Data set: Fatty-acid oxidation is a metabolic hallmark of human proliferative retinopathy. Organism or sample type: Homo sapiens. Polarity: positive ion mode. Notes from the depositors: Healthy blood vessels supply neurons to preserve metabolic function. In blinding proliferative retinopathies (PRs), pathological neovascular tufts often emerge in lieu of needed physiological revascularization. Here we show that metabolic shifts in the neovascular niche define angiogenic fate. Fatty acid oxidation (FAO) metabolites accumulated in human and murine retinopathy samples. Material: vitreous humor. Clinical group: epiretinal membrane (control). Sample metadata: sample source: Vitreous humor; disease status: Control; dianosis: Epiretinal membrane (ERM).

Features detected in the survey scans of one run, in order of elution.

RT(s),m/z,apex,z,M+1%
100,554.176,9.2e5,1,37
100,447.347,9.2e5,1,30
100,682.363,3.8e5,1,42
100,224.063,2.6e5,-,-
100,659.287,2.5e5,1,32
100,110.071,2.3e5,-,-
100,441.298,1.9e5,-,-
100,382.343,1.1e5,-,-
100,588.447,7.4e4,-,-
100,70.810,5.2e5,-,-
100,275.164,3.0e5,1,24
100,127.148,2.9e5,-,-
100,72.702,2.2e5,-,-
100,70.810,2.2e5,-,-
100,436.342,1.6e5,-,-
100,322.078,1.3e5,-,-
100,581.243,1.1e5,-,-
100,299.079,1.1e5,-,-
100,502.410,1.0e5,-,-
101,297.083,7.8e5,-,-
101,71.086,6.8e5,-,-
101,371.316,5.9e5,1,23
101,190.071,4.0e5,-,-
101,405.300,3.3e5,1,32
101,463.131,3.2e5,1,23
101,85.101,3.2e5,-,-
101,113.132,3.2e5,-,-
101,447.117,2.8e5,-,-
101,429.373,2.2e5,-,-
101,413.266,2.1e5,-,-
101,409.184,2.0e5,-,-
101,548.301,2.0e5,-,-
101,431.179,2.0e5,-,-
101,298.082,1.9e5,-,-
101,401.209,1.7e5,-,-
101,688.500,1.6e5,-,-
101,336.326,1.3e5,-,-
101,464.374,1.2e5,-,-
101,399.251,1.1e5,-,-
101,393.206,1.0e5,-,-
101,356.279,9.6e4,-,-
101,693.455,9.4e4,-,-
101,411.180,8.7e4,-,-
101,265.144,8.1e5,1,21
101,123.079,6.6e5,-,-
101,85.076,6.0e5,-,-
101,82.053,5.7e5,-,-
101,385.235,5.3e5,1,25
101,408.311,2.1e5,-,-
101,281.051,2.0e5,-,-
101,261.149,1.9e5,-,-
101,489.313,1.3e5,-,-
102,403.233,1.1e6,1,23
102,377.229,8.3e5,1,17
102,619.491,3.2e5,1,47
102,473.318,2.3e5,1,34
102,395.388,2.2e5,-,-
102,409.201,1.8e5,-,-
102,575.467,1.8e5,-,-
102,474.379,1.5e5,-,-
102,167.055,1.5e5,-,-
102,561.488,1.5e5,-,-
102,437.435,1.4e5,-,-
102,399.347,1.2e5,-,-
102,139.003,1.0e5,-,-
102,448.400,9.4e4,-,-
102,451.414,8.4e4,-,-
102,213.076,7.4e4,-,-
102,420.332,1.1e6,1,22
102,279.232,1.0e6,1,20
102,329.159,7.3e5,1,21
102,577.483,4.1e5,1,43
102,353.122,2.6e5,-,-
102,315.253,2.3e5,-,-
102,349.237,2.1e5,-,-
102,403.305,2.1e5,-,-
102,579.499,2.1e5,-,-
102,617.475,2.0e5,-,-
102,559.472,1.9e5,-,-
102,273.097,1.3e5,-,-
102,459.266,1.1e5,-,-
102,465.430,1.1e5,-,-
102,365.341,9.6e4,-,-
102,481.425,9.5e4,-,-
102,409.368,9.3e4,-,-
102,407.389,8.8e4,-,-
102,437.399,8.8e4,-,-
102,339.326,8.8e4,-,-
102,593.478,8.4e4,-,-
103,171.138,9.2e5,-,-
103,263.237,7.8e5,1,18
103,313.274,4.4e5,1,19
103,788.287,4.2e5,1,39
103,361.222,3.9e5,1,18
103,462.210,3.4e5,-,-
103,293.175,3.3e5,-,-
103,467.373,2.3e5,-,-
103,259.154,2.1e5,-,-
103,245.226,2.0e5,-,-
103,495.404,1.9e5,-,-
103,423.383,1.7e5,-,-
103,391.357,1.7e5,-,-
103,595.493,1.7e5,-,-
103,421.368,1.6e5,-,-
103,325.310,1.5e5,-,-
103,563.429,1.5e5,-,-
103,584.252,1.4e5,-,-
103,433.367,1.3e5,-,-
103,407.352,1.2e5,-,-
103,204.087,1.2e5,-,-
103,119.069,8.9e4,-,-
103,239.237,8.9e4,-,-
103,175.015,8.5e4,-,-
103,367.357,7.7e4,-,-
103,251.047,1.2e6,1,13
103,469.389,4.2e5,-,-
103,585.271,3.6e5,1,49
103,584.263,2.9e5,-,-
103,91.054,2.3e5,-,-
103,299.139,2.3e5,-,-
103,519.404,1.9e5,-,-
103,253.253,1.9e5,-,-
103,523.436,1.8e5,-,-
103,451.378,1.8e5,-,-
103,405.373,1.7e5,-,-
103,439.378,1.6e5,-,-
103,449.362,1.6e5,-,-
103,493.389,1.6e5,-,-
103,491.371,1.5e5,-,-
103,389.269,1.5e5,-,-
103,465.358,1.4e5,-,-
103,483.368,1.4e5,-,-
103,345.257,1.2e5,-,-
103,505.425,1.2e5,-,-
103,439.342,1.1e5,-,-
103,632.437,1.1e5,-,-
103,435.383,1.1e5,-,-
103,618.421,1.0e5,-,-
103,267.268,1.0e5,-,-
103,425.362,9.7e4,-,-
104,556.275,9.7e5,1,32
104,489.212,9.7e5,1,27
104,467.228,9.5e5,1,26
104,225.112,5.9e5,-,-
104,668.255,5.6e5,1,33
104,521.420,4.3e5,1,36
104,353.341,4.0e5,-,-
104,313.143,3.9e5,-,-
104,297.279,3.4e5,-,-
104,475.297,2.7e5,-,-
104,401.194,2.3e5,-,-
104,546.233,2.3e5,-,-
104,381.336,2.3e5,-,-
104,259.191,2.2e5,-,-
104,337.144,2.1e5,-,-
104,505.183,2.0e5,-,-
104,379.211,1.8e5,-,-
104,435.347,1.6e5,-,-
104,407.316,1.2e5,-,-
104,477.394,1.2e5,-,-
104,393.336,1.1e5,-,-
104,539.431,1.1e5,-,-
104,453.358,1.1e5,-,-
104,273.206,1.1e5,-,-
104,311.164,1.0e5,-,-
104,475.378,1.0e5,-,-
104,469.353,1.0e5,-,-
104,393.373,9.5e4,-,-
104,479.409,9.4e4,-,-
104,337.310,8.7e4,-,-
104,287.222,6.3e5,-,-
104,311.294,6.0e5,1,21
104,343.154,5.4e5,-,-
104,304.248,5.4e5,-,-
104,301.141,4.3e5,-,-
104,339.289,2.9e5,-,-
104,289.237,2.9e5,-,-
104,121.028,2.8e5,-,-
104,285.242,2.7e5,-,-
104,512.286,2.1e5,-,-
104,309.279,2.1e5,-,-
104,414.227,1.9e5,-,-
104,379.321,1.9e5,-,-
104,596.234,1.9e5,-,-
104,317.115,1.8e5,-,-
104,225.221,1.7e5,-,-
104,369.125,1.7e5,-,-
104,323.294,1.6e5,-,-
104,295.263,1.5e5,-,-
104,351.289,1.5e5,-,-
104,604.405,1.5e5,-,-
104,503.410,1.4e5,-,-
104,463.341,1.3e5,-,-
104,179.179,1.3e5,-,-
104,125.132,1.3e5,-,-
104,363.326,1.2e5,-,-
104,172.141,1.2e5,-,-
104,367.321,1.1e5,-,-
104,324.217,1.1e5,-,-
104,585.375,1.1e5,-,-
